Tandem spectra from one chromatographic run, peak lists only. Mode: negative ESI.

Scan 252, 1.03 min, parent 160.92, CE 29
100.74;5.0 | 116.70;100.0 | 130.97;3.3 | 133.02;3.9 | 160.83;2.4

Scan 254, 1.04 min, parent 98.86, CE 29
54.72;3.5 | 98.68;100.0

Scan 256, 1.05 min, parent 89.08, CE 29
58.95;100.0

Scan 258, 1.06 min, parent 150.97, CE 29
99.90;5.2 | 150.91;100.0

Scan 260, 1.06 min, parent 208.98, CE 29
190.94;100.0 | 208.75;92.1

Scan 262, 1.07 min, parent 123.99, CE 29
61.76;100.0 | 79.05;19.8 | 79.77;58.7 | 104.98;3.6 | 123.74;14.3

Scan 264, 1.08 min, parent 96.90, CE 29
52.78;2.5 | 96.63;100.0

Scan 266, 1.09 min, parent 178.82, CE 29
88.76;3.4 | 118.86;3.6 | 134.84;100.0 | 142.83;5.7 | 160.99;13.0

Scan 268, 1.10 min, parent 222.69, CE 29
160.84;5.3 | 178.72;100.0 | 190.90;2.3 | 205.01;5.0 | 208.80;6.7 | 222.80;9.8

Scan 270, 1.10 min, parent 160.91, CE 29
72.80;2.7 | 100.74;5.7 | 112.86;3.3 | 116.75;100.0 | 130.92;6.7 | 132.75;3.6 | 142.89;2.7 | 160.82;2.8

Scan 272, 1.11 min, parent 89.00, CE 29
87.95;19.4 | 88.77;100.0

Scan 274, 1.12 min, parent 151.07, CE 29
88.87;1.5 | 98.89;2.2 | 99.79;14.3 | 118.90;1.4 | 121.92;5.9 | 122.82;2.0 | 131.00;1.3 | 131.81;1.7 | 132.80;6.2 | 151.04;100.0

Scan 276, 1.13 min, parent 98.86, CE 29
54.71;4.1 | 98.70;100.0

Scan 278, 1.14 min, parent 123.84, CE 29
61.77;100.0 | 79.60;81.5 | 104.83;4.7 | 123.93;12.6

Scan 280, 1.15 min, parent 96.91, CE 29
52.66;2.2 | 96.65;100.0

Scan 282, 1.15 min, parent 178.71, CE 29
88.85;4.6 | 118.64;4.8 | 130.95;2.1 | 134.25;17.5 | 134.92;100.0 | 142.94;8.4 | 161.00;13.6

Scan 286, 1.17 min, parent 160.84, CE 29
98.82;15.2 | 100.78;3.9 | 116.79;100.0 | 130.95;3.2 | 132.68;2.9 | 142.88;7.8 | 160.78;27.5

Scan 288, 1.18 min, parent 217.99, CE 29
120.77;100.0

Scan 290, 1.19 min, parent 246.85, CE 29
161.01;39.4 | 203.09;100.0 | 228.01;10.5

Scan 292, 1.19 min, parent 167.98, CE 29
123.89;100.0 | 147.92;81.2

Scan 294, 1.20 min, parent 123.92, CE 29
61.74;100.0 | 79.16;18.4 | 79.84;51.5 | 104.87;2.8 | 123.85;14.4

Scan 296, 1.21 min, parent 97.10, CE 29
52.75;100.0

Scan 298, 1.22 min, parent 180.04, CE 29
92.88;12.1 | 118.94;13.5 | 134.73;8.2 | 136.00;12.8 | 160.94;3.0 | 162.82;100.0 | 163.89;8.2 | 179.97;35.7

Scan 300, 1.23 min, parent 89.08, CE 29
70.92;0.2 | 88.77;100.0

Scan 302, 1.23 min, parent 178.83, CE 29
88.72;2.6 | 92.78;10.8 | 118.73;15.5 | 134.71;63.0 | 135.87;11.4 | 142.98;5.0 | 148.02;2.0 | 160.91;8.4 | 162.94;100.0

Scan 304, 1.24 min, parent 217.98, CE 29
120.73;100.0

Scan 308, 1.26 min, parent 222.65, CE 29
111.85;3.9 | 160.82;2.9 | 176.98;4.4 | 178.17;89.2 | 178.91;100.0 | 180.88;3.8 | 203.91;6.5 | 204.92;10.3 | 208.85;7.6 | 222.28;3.6

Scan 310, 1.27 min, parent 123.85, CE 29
61.72;100.0 | 79.11;18.4 | 79.80;60.4 | 104.99;2.7 | 123.78;13.1

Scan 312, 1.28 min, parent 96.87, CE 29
52.75;2.4 | 96.72;100.0

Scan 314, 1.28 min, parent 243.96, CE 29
95.84;40.5 | 117.89;64.7 | 118.91;5.5 | 161.94;7.9 | 163.84;55.5 | 164.99;6.5 | 181.66;5.9 | 197.99;7.9 | 225.91;100.0 | 226.81;8.9

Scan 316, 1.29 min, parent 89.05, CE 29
70.93;0.1 | 88.68;100.0

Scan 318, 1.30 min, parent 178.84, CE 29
86.77;2.4 | 88.79;5.8 | 118.91;5.1 | 134.68;100.0 | 142.89;8.1 | 148.96;2.4 | 160.74;18.2 | 162.86;6.0 | 178.93;2.4

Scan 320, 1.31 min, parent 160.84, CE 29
72.76;2.5 | 100.81;6.1 | 112.90;3.0 | 116.79;100.0 | 130.99;3.7 | 132.98;4.9 | 160.92;3.9

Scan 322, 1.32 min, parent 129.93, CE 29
128.89;4.0 | 129.89;100.0

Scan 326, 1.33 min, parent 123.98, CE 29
61.76;100.0 | 79.54;75.4 | 104.79;3.4 | 123.80;13.8

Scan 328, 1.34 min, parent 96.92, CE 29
52.62;2.4 | 78.88;0.1 | 96.75;100.0

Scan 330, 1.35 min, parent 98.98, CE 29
54.66;3.7 | 98.70;100.0

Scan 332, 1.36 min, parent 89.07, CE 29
87.83;11.4 | 88.78;100.0

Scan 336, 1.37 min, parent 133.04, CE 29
131.94;0.7 | 132.96;100.0

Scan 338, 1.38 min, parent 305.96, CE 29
114.78;5.2 | 133.10;7.2 | 189.20;29.8 | 189.95;100.0 | 191.03;10.1 | 260.98;12.1 | 262.15;7.2 | 287.08;20.6 | 288.09;5.7 | 306.10;9.4

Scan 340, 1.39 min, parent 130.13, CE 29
129.94;100.0

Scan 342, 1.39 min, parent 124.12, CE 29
61.81;100.0 | 79.59;82.9 | 104.84;5.0 | 123.74;18.6

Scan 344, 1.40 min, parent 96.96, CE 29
52.80;2.3 | 96.76;100.0

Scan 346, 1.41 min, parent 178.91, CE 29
88.86;10.5 | 118.82;9.9 | 130.77;3.5 | 132.86;21.8 | 134.04;5.6 | 134.75;100.0 | 142.88;12.4 | 160.86;28.8 | 163.00;4.9 | 179.01;2.6

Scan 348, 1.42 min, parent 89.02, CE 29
87.88;16.6 | 88.72;100.0

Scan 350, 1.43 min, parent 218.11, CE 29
87.71;100.0 | 145.87;6.2

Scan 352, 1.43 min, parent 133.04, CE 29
114.95;0.6 | 132.89;100.0

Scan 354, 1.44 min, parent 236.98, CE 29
70.82;3.9 | 100.83;8.2 | 112.83;4.1 | 142.88;3.2 | 158.93;3.5 | 160.90;100.0

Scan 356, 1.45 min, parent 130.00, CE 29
128.86;7.6 | 129.86;100.0

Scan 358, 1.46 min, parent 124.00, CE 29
61.62;100.0 | 79.25;31.6 | 79.89;56.0 | 104.88;4.1 | 123.80;16.9

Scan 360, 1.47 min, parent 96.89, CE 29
52.71;2.3 | 96.75;100.0

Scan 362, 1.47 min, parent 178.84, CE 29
88.83;6.4 | 112.87;2.5 | 118.82;7.6 | 130.87;2.5 | 133.07;11.8 | 134.75;100.0 | 142.93;11.8 | 150.03;2.1 | 160.86;19.2 | 178.97;3.6

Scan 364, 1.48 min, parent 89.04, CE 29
87.93;13.3 | 88.78;100.0

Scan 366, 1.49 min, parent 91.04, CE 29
89.93;17.1 | 90.70;100.0

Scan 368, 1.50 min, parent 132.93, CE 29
86.88;0.1 | 88.92;0.1 | 100.87;0.1 | 101.98;0.1 | 113.96;0.1 | 114.78;1.1 | 132.82;100.0

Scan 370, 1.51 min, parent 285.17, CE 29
241.13;100.0 | 242.19;9.8 | 250.17;2.3

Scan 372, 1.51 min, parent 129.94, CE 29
84.82;1.3 | 110.89;0.5 | 129.90;100.0

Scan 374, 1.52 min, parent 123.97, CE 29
61.69;100.0 | 79.56;71.9 | 104.85;4.1 | 123.76;12.4

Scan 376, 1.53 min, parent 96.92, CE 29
52.81;2.0 | 96.77;100.0

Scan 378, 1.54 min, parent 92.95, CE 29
60.83;1.4 | 92.73;100.0

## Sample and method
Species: Nicotiana tabacum
Strain: White Burley
Method: LC-MS negative ion mode, Thermo LTQ
Material: leaf
Dataset: M-CMV infected Nicotiana tabacum
